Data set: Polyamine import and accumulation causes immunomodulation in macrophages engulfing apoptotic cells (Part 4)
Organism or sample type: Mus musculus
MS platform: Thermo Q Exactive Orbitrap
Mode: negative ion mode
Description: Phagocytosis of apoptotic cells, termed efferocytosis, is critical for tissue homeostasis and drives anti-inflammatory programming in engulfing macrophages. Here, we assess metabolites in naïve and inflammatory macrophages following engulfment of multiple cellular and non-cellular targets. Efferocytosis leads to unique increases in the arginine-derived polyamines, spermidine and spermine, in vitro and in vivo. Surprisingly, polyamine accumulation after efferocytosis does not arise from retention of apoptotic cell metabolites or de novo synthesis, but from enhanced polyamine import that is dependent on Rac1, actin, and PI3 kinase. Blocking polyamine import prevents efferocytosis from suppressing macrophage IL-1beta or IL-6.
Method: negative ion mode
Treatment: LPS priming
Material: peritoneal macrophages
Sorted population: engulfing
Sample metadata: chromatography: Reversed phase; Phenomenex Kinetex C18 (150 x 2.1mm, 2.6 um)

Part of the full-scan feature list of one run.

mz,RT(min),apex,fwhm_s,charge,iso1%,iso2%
879.043,0.85,3.5e4,9,-,-,-
855.981,0.85,2.8e4,4,-,-,-
761.995,0.85,2.6e4,2,-,-,-
728.003,0.85,2.3e4,4,-,-,-
783.025,0.86,1.6e5,8,1,20,-
672.993,0.86,1.6e5,8,-,-,-
769.009,0.86,1.5e5,8,1,19,-
649.009,0.86,1.3e5,10,1,21,-
716.996,0.86,1.0e5,9,1,23,-
851.012,0.86,9.2e4,6,-,-,-
865.028,0.86,8.4e4,8,-,-,-
606.963,0.86,5.9e4,7,-,-,-
836.998,0.86,4.9e4,4,-,-,-
956.976,0.86,4.8e4,12,-,-,-
539.020,0.86,4.6e4,10,-,-,-
746.995,0.86,4.3e4,10,2,47,-
933.015,0.86,4.2e4,6,-,-,-
732.973,0.86,4.1e4,11,-,-,-
890.948,0.86,4.0e4,7,-,-,-
866.986,0.86,3.6e4,3,-,-,-
212.090,0.86,3.4e4,4,-,-,-
947.031,0.86,3.3e4,5,-,-,-
773.977,0.86,3.2e4,7,-,-,-
858.018,0.86,3.2e4,2,-,-,-
635.039,0.86,3.2e4,9,-,-,-
76.002,0.86,2.6e4,17,-,-,-
826.963,0.86,2.5e4,4,-,-,-
68.781,0.86,2.4e4,5,-,-,-
291.024,0.86,2.4e4,3,-,-,-
843.998,0.86,2.3e4,4,-,-,-
569.005,0.86,2.2e4,3,-,-,-
99.976,0.86,2.2e4,4,-,-,-
704.940,0.86,2.0e4,4,-,-,-
70.338,0.86,2.0e4,4,-,-,-
754.505,0.86,1.6e4,3,-,-,-
634.993,0.87,1.6e5,11,1,22,11
538.975,0.87,1.6e5,10,-,-,-
126.995,0.87,1.5e5,7,-,-,-
113.992,0.87,1.4e5,14,-,-,-
126.995,0.87,1.4e5,6,-,-,-
620.978,0.87,1.1e5,9,1,24,-
731.012,0.87,8.4e4,9,-,-,-
658.978,0.87,5.1e4,10,-,-,-
918.992,0.87,3.4e4,8,-,-,-
621.023,0.87,3.3e4,10,-,-,-
747.978,0.87,3.1e4,4,-,-,-
740.980,0.87,3.0e4,4,-,-,-
718.955,0.87,2.9e4,9,-,-,-
852.967,0.87,2.9e4,3,-,-,-
590.988,0.87,1.7e5,12,1,18,-
702.980,0.87,9.9e4,8,1,18,-
688.965,0.87,5.0e4,8,-,-,-
636.951,0.87,3.2e4,9,-,-,-
404.998,0.87,2.7e4,12,-,-,-
157.993,0.87,2.6e4,10,-,-,-
322.995,0.87,2.4e4,10,-,-,-
554.948,0.87,2.2e4,5,-,-,-
418.973,0.87,2.2e4,3,-,-,-
958.935,0.87,1.9e4,1,-,-,-
208.993,0.87,1.7e4,2,-,-,-
141.022,0.88,1.9e5,8,-,-,-
141.024,0.88,9.3e4,8,-,-,-
784.983,0.88,4.2e4,8,-,-,-
195.991,0.88,2.9e4,15,-,-,-
580.956,0.88,2.6e4,2,-,-,-
142.011,0.88,2.5e4,13,-,-,-
674.948,0.88,2.3e4,5,-,-,-
374.968,0.88,1.4e5,16,-,-,-
456.971,0.88,1.3e5,14,-,-,-
696.952,0.88,6.9e4,15,-,-,-
524.959,0.88,6.8e4,7,-,-,-
224.978,0.88,4.2e4,6,-,-,-
662.959,0.88,3.3e4,3,-,-,-
794.927,0.88,3.0e4,2,-,-,-
766.969,0.88,2.6e4,2,-,-,-
876.932,0.88,2.5e4,4,-,-,-
600.969,0.88,1.8e4,2,-,-,-
498.956,0.88,1.7e4,3,-,-,-
173.103,0.89,3.4e4,13,-,-,-
141.028,0.90,3.3e4,2,-,-,-
764.938,0.90,2.9e4,6,-,-,-
510.980,0.90,1.7e4,2,-,-,-
412.966,0.90,1.2e5,6,-,-,-
494.969,0.90,1.0e5,8,-,-,-
292.965,0.90,9.4e4,7,-,-,-
532.946,0.90,7.6e4,4,-,-,-
576.972,0.90,7.1e4,11,-,-,-
360.953,0.90,6.0e4,7,-,-,-
614.949,0.90,5.8e4,5,-,-,-
510.943,0.90,4.0e4,4,-,-,-
562.956,0.90,3.4e4,6,-,-,-
682.936,0.90,3.1e4,4,-,-,-
592.946,0.90,3.1e4,2,-,-,-
334.950,0.90,2.7e4,7,-,-,-
712.924,0.90,2.7e4,4,-,-,-
644.961,0.90,2.6e4,9,-,-,-
630.921,0.90,2.5e4,3,-,-,-
750.923,0.90,2.3e4,2,-,-,-
562.992,0.90,2.2e4,2,-,-,-
518.966,0.90,2.1e4,2,-,-,-
432.947,0.90,1.8e4,4,-,-,-
698.909,0.90,1.7e4,2,-,-,-
198.975,0.90,1.5e4,3,-,-,-
99.976,0.90,1.4e4,2,-,-,-
158.006,0.90,1.2e4,9,-,-,-
600.934,0.91,4.3e4,3,-,-,-
548.920,0.91,2.9e4,3,-,-,-
436.964,0.91,1.6e4,2,-,-,-
210.962,0.91,1.5e4,6,-,-,-
250.000,0.91,1.5e4,2,-,-,-
330.963,0.92,1.9e5,10,1,8,21
382.956,0.92,1.3e5,4,-,-,-
450.943,0.92,7.9e4,5,-,-,-
480.953,0.92,6.2e4,5,-,-,-
518.930,0.92,6.0e4,4,-,-,-
114.988,0.92,4.3e4,25,-,-,-
466.974,0.92,4.3e4,5,-,-,-
278.950,0.92,3.9e4,9,-,-,-
414.961,0.92,3.8e4,5,-,-,-
602.891,0.92,3.2e4,2,-,-,-
668.920,0.92,2.9e4,3,-,-,-
428.940,0.92,2.8e4,4,-,-,-
480.933,0.92,2.8e4,5,-,-,-
400.945,0.92,2.7e4,5,-,-,-
422.948,0.92,2.7e4,4,-,-,-
330.942,0.92,2.5e4,7,-,-,-
558.923,0.92,2.4e4,4,-,-,-
412.946,0.92,2.4e4,5,-,-,-
416.953,0.92,2.1e4,5,-,-,-
654.906,0.92,2.0e4,4,-,-,-
572.938,0.92,1.9e4,4,-,-,-
182.967,0.92,1.9e4,9,-,-,-
306.955,0.92,1.9e4,7,-,-,-
504.951,0.92,1.8e4,3,-,-,-
482.948,0.92,1.7e4,2,-,-,-
548.941,0.92,1.7e4,4,-,-,-
440.914,0.92,1.6e4,5,-,-,-
414.925,0.92,1.6e4,6,-,-,-
426.960,0.92,1.3e4,2,-,-,-
286.973,0.92,1.3e4,2,-,-,-
128.958,0.93,8.9e4,14,-,-,-
586.918,0.93,3.3e4,5,-,-,-
452.959,0.93,3.2e4,6,-,-,-
466.917,0.93,3.0e4,4,-,-,-
250.955,0.93,2.7e4,7,-,-,-
398.930,0.93,2.5e4,6,-,-,-
490.936,0.93,2.4e4,4,-,-,-
100.998,0.93,2.1e4,6,-,-,-
318.979,0.93,2.0e4,7,-,-,-
317.987,0.93,2.0e4,4,-,-,-
344.957,0.93,1.7e4,6,-,-,-
612.893,0.93,1.4e4,5,-,-,-
418.932,0.93,1.3e4,2,-,-,-
234.981,0.93,2.0e5,10,-,-,-
384.971,0.93,8.7e4,7,-,-,-
314.968,0.93,8.6e4,7,-,-,-
248.939,0.93,3.4e4,9,-,-,-
336.929,0.93,3.3e4,10,-,-,-
316.926,0.93,3.3e4,7,-,-,-
534.904,0.93,2.5e4,4,-,-,-
354.961,0.93,2.4e4,7,-,-,-
93.989,0.93,1.7e4,29,-,-,-
640.891,0.93,1.5e4,4,-,-,-
542.892,0.93,1.5e4,7,-,-,-
370.955,0.94,6.6e4,9,-,-,-
436.927,0.94,6.2e4,9,-,-,-
504.915,0.94,4.6e4,6,-,-,-
346.937,0.94,2.5e4,9,-,-,-
452.901,0.94,2.3e4,7,-,-,-
320.934,0.94,2.2e4,9,-,-,-
572.903,0.94,2.2e4,7,-,-,-
544.907,0.94,2.1e4,6,-,-,-
184.959,0.94,1.9e4,10,-,-,-
520.889,0.94,1.9e4,5,-,-,-
368.940,0.95,1.1e5,9,-,-,-
316.947,0.95,7.9e4,16,-,-,-
128.979,0.95,6.0e4,17,-,-,-
398.950,0.95,5.5e4,9,-,-,-
340.945,0.95,4.0e4,9,-,-,-
252.947,0.95,3.8e4,9,-,-,-
318.942,0.95,3.3e4,7,-,-,-
384.914,0.95,2.8e4,6,-,-,-
438.943,0.95,2.5e4,8,-,-,-
466.937,0.95,2.2e4,8,-,-,-
426.898,0.95,2.0e4,8,-,-,-
424.928,0.95,1.7e4,12,-,-,-
372.914,0.95,1.4e4,10,-,-,-
294.936,0.95,1.4e4,9,-,-,-
249.963,0.95,1.3e4,4,-,-,-
562.873,0.95,1.3e4,3,-,-,-
388.922,0.95,1.2e4,5,-,-,-
198.931,0.95,1.2e4,12,-,-,-
406.916,0.95,1.1e4,9,-,-,-
232.965,0.95,2.0e5,14,-,-,-
302.968,0.95,1.8e5,12,-,-,-
272.958,0.95,3.9e4,13,-,-,-
408.932,0.95,3.2e4,8,-,-,-
476.920,0.95,2.6e4,6,-,-,-
290.924,0.95,2.6e4,13,-,-,-
129.974,0.95,2.6e4,13,-,-,-
304.926,0.95,2.6e4,9,-,-,-
462.904,0.95,2.6e4,9,-,-,-
358.911,0.95,2.5e4,9,-,-,-
386.930,0.95,2.3e4,8,-,-,-
100.963,0.95,2.2e4,21,-,-,-
262.954,0.95,2.0e4,10,-,-,-
528.875,0.95,1.7e4,6,-,-,-
264.934,0.95,1.7e4,14,-,-,-
610.879,0.95,1.4e4,5,-,-,-
156.964,0.95,1.1e4,15,-,-,-
238.988,0.96,2.0e4,3,-,-,-
240.928,0.96,1.3e4,13,-,-,-
480.870,0.98,1.5e4,6,-,-,-
169.011,0.98,1.2e4,24,-,-,-
303.972,0.98,9.8e3,3,-,-,-
286.937,0.98,1.8e5,18,-,-,-
288.953,0.98,1.5e5,17,-,-,-
254.926,0.98,1.0e5,14,-,-,-
354.924,0.98,1.0e5,13,-,-,-
229.018,0.98,8.7e4,5,-,-,-
208.920,0.98,6.9e4,22,-,-,-
326.929,0.98,6.7e4,18,-,-,-
234.923,0.98,6.0e4,18,-,-,-
276.908,0.98,5.2e4,14,-,-,-
356.940,0.98,4.9e4,15,-,-,-
394.917,0.98,4.0e4,15,-,-,-
238.931,0.98,3.4e4,13,-,-,-
292.939,0.98,2.8e4,7,-,-,-
412.883,0.98,2.3e4,10,-,-,-
306.918,0.98,2.1e4,13,-,-,-
187.991,0.98,2.1e4,11,-,-,-
274.885,0.98,1.9e4,25,-,-,-
274.916,0.98,1.7e4,17,-,-,-
494.886,0.98,1.7e4,8,-,-,-
404.916,0.98,1.6e4,10,-,-,-
438.885,0.98,1.6e4,11,-,-,-
360.927,0.98,1.5e4,9,-,-,-
390.901,0.98,1.4e4,11,-,-,-
452.922,0.98,1.1e4,5,-,-,-
292.882,0.98,9.7e3,10,-,-,-
182.056,0.98,9.5e3,4,-,-,-
212.933,0.98,9.3e3,10,-,-,-
220.965,0.99,1.6e5,22,-,-,-
104.952,0.99,1.5e5,14,-,-,-
300.952,0.99,1.2e5,14,-,-,-
92.926,0.99,4.4e4,15,-,-,-
112.980,0.99,4.3e4,9,-,-,-
322.913,0.99,4.1e4,13,-,-,-
278.924,0.99,3.9e4,12,-,-,-
302.911,0.99,3.8e4,12,-,-,-
490.899,0.99,3.0e4,11,-,-,-
204.970,0.99,2.9e4,38,-,-,-
170.943,0.99,2.9e4,14,-,-,-
112.988,0.99,2.8e4,8,-,-,-
392.901,0.99,2.6e4,18,-,-,-
210.917,0.99,2.6e4,17,-,-,-
370.898,0.99,2.1e4,8,-,-,-
236.939,0.99,1.9e4,12,-,-,-
346.911,0.99,1.7e4,7,-,-,-
384.888,0.99,1.7e4,10,-,-,-
116.933,0.99,1.6e4,6,-,-,-
452.876,0.99,1.6e4,4,-,-,-
168.951,0.99,1.6e4,15,-,-,-
161.045,0.99,1.1e4,3,-,-,-
140.979,0.99,1.0e4,31,-,-,-
232.944,1.00,5.6e4,18,-,-,-
344.895,1.00,4.1e4,14,-,-,-
206.928,1.00,2.1e4,26,-,-,-
460.888,1.00,2.1e4,13,-,-,-
596.863,1.00,1.3e4,7,-,-,-
422.912,1.00,5.4e4,13,-,-,-
210.936,1.00,2.6e4,16,-,-,-
244.897,1.00,2.1e4,12,-,-,-
156.924,1.00,1.4e4,14,-,-,-
332.922,1.00,1.3e4,12,-,-,-
94.924,1.03,2.4e4,18,-,-,-
92.032,1.03,9.9e3,6,-,-,-
116.078,1.03,8.7e3,8,-,-,-
384.935,1.03,2.8e4,13,-,-,-
145.050,1.03,2.4e4,23,-,-,-
280.920,1.03,1.7e4,15,-,-,-
83.000,1.03,1.7e4,51,-,-,-
136.961,1.03,1.7e4,33,-,-,-
138.018,1.03,1.6e4,24,-,-,-
342.903,1.03,1.4e4,12,-,-,-
144.945,1.03,1.3e4,20,-,-,-
125.023,1.03,1.3e4,5,-,-,-
170.056,1.03,1.2e4,5,-,-,-
75.027,1.03,1.1e4,3,-,-,-
343.994,1.03,1.1e4,6,-,-,-
100.008,1.03,1.1e4,10,-,-,-
84.950,1.03,1.1e4,3,-,-,-
224.894,1.03,1.0e4,9,-,-,-
94.040,1.03,1.0e4,6,-,-,-
124.058,1.03,8.1e3,3,-,-,-
170.081,1.03,7.9e3,2,-,-,-
258.942,1.05,1.0e5,26,-,-,-
248.913,1.05,2.5e4,15,-,-,-
316.900,1.05,1.9e4,16,-,-,-
278.905,1.05,1.5e4,11,-,-,-
251.078,1.05,1.5e4,3,-,-,-
222.936,1.05,1.4e4,24,-,-,-
270.900,1.05,1.3e4,10,-,-,-
182.922,1.05,1.1e4,32,-,-,-
342.872,1.05,1.1e4,9,-,-,-
216.928,1.05,9.8e3,5,-,-,-
226.931,1.05,2.2e4,20,-,-,-
116.931,1.05,1.6e4,12,-,-,-
219.952,1.06,1.7e4,18,-,-,-
154.927,1.07,4.3e4,22,-,-,-
222.915,1.07,1.1e4,13,-,-,-
272.900,1.07,1.0e4,4,-,-,-
249.963,1.07,1.0e4,4,-,-,-
136.014,1.07,9.1e3,2,-,-,-
144.055,1.07,9.0e3,6,-,-,-
153.980,1.07,8.6e3,22,-,-,-
156.040,1.08,9.8e3,11,-,-,-
172.940,1.08,8.0e3,4,-,-,-
118.950,1.08,2.7e4,32,-,-,-
296.919,1.09,1.9e4,29,-,-,-
116.932,1.09,1.7e4,9,-,-,-
116.931,1.09,1.5e4,24,-,-,-
364.906,1.09,1.2e4,6,-,-,-
164.963,1.09,9.9e3,35,-,-,-
240.946,1.09,8.8e3,4,-,-,-
176.982,1.10,5.3e4,41,-,-,-
141.021,1.10,2.8e4,6,-,-,-
244.970,1.10,1.3e4,24,-,-,-
246.890,1.10,1.1e4,21,-,-,-
84.950,1.10,1.0e4,29,-,-,-
142.948,1.11,4.1e4,23,-,-,-
158.006,1.11,9.8e3,18,-,-,-
74.960,1.11,5.0e4,39,-,-,-
184.949,1.11,2.7e4,34,-,-,-
190.954,1.12,1.9e5,32,-,-,-
118.925,1.12,7.3e4,21,-,-,-
162.892,1.12,5.2e4,44,-,-,-
186.938,1.12,5.1e4,23,-,-,-
324.914,1.12,4.2e4,22,-,-,-
180.925,1.12,4.1e4,34,-,-,-
256.926,1.12,3.9e4,30,-,-,-
126.995,1.12,2.8e4,8,-,-,-
150.961,1.12,2.8e4,36,-,-,-
182.988,1.12,2.1e4,44,-,-,-
76.957,1.12,2.1e4,38,-,-,-
176.935,1.12,1.1e4,23,-,-,-
104.034,1.12,9.1e3,19,-,-,-
126.995,1.13,2.9e4,11,-,-,-
112.981,1.13,2.7e4,7,-,-,-
230.955,1.13,2.1e4,31,-,-,-
196.868,1.15,9.4e3,31,-,-,-
143.990,1.16,8.0e3,10,-,-,-
126.904,1.16,2.7e4,65,-,-,-
168.972,1.16,2.1e4,37,-,-,-
127.006,1.16,7.0e3,3,-,-,-
174.946,1.17,1.6e4,35,-,-,-
112.989,1.17,9.0e3,4,-,-,-
224.915,1.17,8.8e3,11,-,-,-
117.037,1.17,8.1e3,9,-,-,-
242.943,1.17,7.7e3,3,-,-,-
97.028,1.17,7.6e3,7,-,-,-
116.923,1.19,1.9e4,20,-,-,-
198.931,1.19,7.5e3,16,-,-,-
296.951,1.19,7.5e3,13,-,-,-
206.897,1.20,4.5e4,36,-,-,-
143.034,1.20,9.8e3,35,-,-,-
343.994,1.20,8.8e3,9,-,-,-
232.058,1.20,7.1e3,5,-,-,-
115.022,1.21,6.7e3,3,-,-,-
112.988,1.21,2.0e4,9,-,-,-
163.966,1.21,1.1e4,31,-,-,-
364.906,1.21,1.1e4,9,-,-,-
153.054,1.21,1.0e4,38,-,-,-
270.942,1.22,9.4e3,14,-,-,-
242.943,1.22,8.7e3,2,-,-,-
246.897,1.24,9.4e3,19,-,-,-
162.967,1.24,1.8e5,44,-,-,-
164.894,1.24,2.1e4,41,-,-,-
103.017,1.24,9.8e3,6,-,-,-
85.992,1.24,7.7e3,6,-,-,-
197.962,1.24,7.4e3,6,-,-,-
358.911,1.24,6.8e3,3,-,-,-
164.070,1.25,5.7e4,13,-,-,-
145.050,1.25,1.6e4,18,-,-,-
244.874,1.25,1.1e4,29,-,-,-
156.964,1.25,7.5e3,4,-,-,-
160.050,1.25,6.8e3,6,-,-,-
228.931,1.26,2.8e4,33,-,-,-
230.947,1.26,1.5e4,25,-,-,-
118.013,1.26,1.2e4,35,-,-,-
159.893,1.27,3.2e4,45,-,-,-
186.112,1.27,1.7e4,10,-,-,-
174.886,1.27,1.6e4,29,-,-,-
112.990,1.27,8.3e3,2,-,-,-
102.026,1.27,7.8e3,17,-,-,-
184.076,1.27,7.8e3,7,-,-,-
100.984,1.28,1.0e5,41,-,-,-
112.988,1.28,2.0e4,11,-,-,-
103.017,1.28,9.6e3,5,-,-,-
102.063,1.28,9.2e3,24,-,-,-
